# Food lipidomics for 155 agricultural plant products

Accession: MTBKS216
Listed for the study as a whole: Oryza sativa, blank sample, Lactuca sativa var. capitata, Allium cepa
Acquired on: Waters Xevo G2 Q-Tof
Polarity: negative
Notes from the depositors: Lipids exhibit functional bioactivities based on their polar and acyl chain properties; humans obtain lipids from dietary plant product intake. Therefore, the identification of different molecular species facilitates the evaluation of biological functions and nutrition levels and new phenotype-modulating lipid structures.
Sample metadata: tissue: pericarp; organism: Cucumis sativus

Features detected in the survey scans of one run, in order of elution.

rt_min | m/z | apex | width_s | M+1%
7.75 | 136.0495 | 2.4e2 | 2 | -
7.75 | 119.0250 | 2.0e2 | 2 | -
7.75 | 954.5415 | 2.0e2 | 2 | -
7.75 | 106.0395 | 2.0e2 | 2 | -
7.76 | 195.8122 | 6.1e2 | 2 | -
7.76 | 199.8066 | 4.7e2 | 3 | -
7.76 | 758.4648 | 2.0e2 | 1 | -
7.76 | 842.6056 | 2.0e2 | 3 | -
7.77 | 124.0516 | 2.1e2 | 1 | -
7.77 | 322.7139 | 2.7e2 | 1 | -
7.77 | 870.6402 | 2.5e2 | 6 | -
7.77 | 797.4791 | 1.9e2 | 3 | -
7.78 | 324.7151 | 3.1e2 | 2 | -
7.78 | 696.4864 | 2.4e2 | 3 | -
7.78 | 938.5397 | 3.8e2 | 3 | -
7.78 | 791.4205 | 2.8e2 | 3 | -
7.79 | 144.8824 | 3.1e2 | 4 | -
7.79 | 219.8502 | 3.2e2 | 3 | -
7.80 | 125.0396 | 2.8e2 | 1 | -
7.80 | 146.9640 | 2.4e2 | 2 | -
7.80 | 696.4681 | 5.8e2 | 6 | -
7.80 | 159.9756 | 5.2e2 | 2 | -
7.80 | 754.4410 | 3.6e2 | 2 | 59
7.80 | 769.3797 | 2.4e2 | 2 | -
7.80 | 134.0377 | 2.0e2 | 2 | -
7.80 | 756.4638 | 2.6e2 | 3 | -
7.81 | 299.2020 | 5.5e2 | 3 | -
7.81 | 937.5288 | 3.3e2 | 2 | -
7.81 | 697.4929 | 3.1e2 | 3 | -
7.81 | 670.4645 | 6.1e2 | 2 | -
7.82 | 159.8934 | 4.0e2 | 2 | -
7.82 | 1239.9197 | 2.7e2 | 1 | -
7.83 | 106.0403 | 2.4e2 | 1 | -
7.83 | 221.8443 | 2.5e2 | 3 | -
7.83 | 1264.9540 | 2.2e2 | 3 | -
7.83 | 121.0400 | 3.9e2 | 1 | -
7.83 | 134.0336 | 2.7e2 | 1 | -
7.84 | 670.4585 | 6.5e2 | 4 | -
7.84 | 732.4490 | 3.7e2 | 4 | -
7.84 | 148.0569 | 2.3e2 | 3 | -
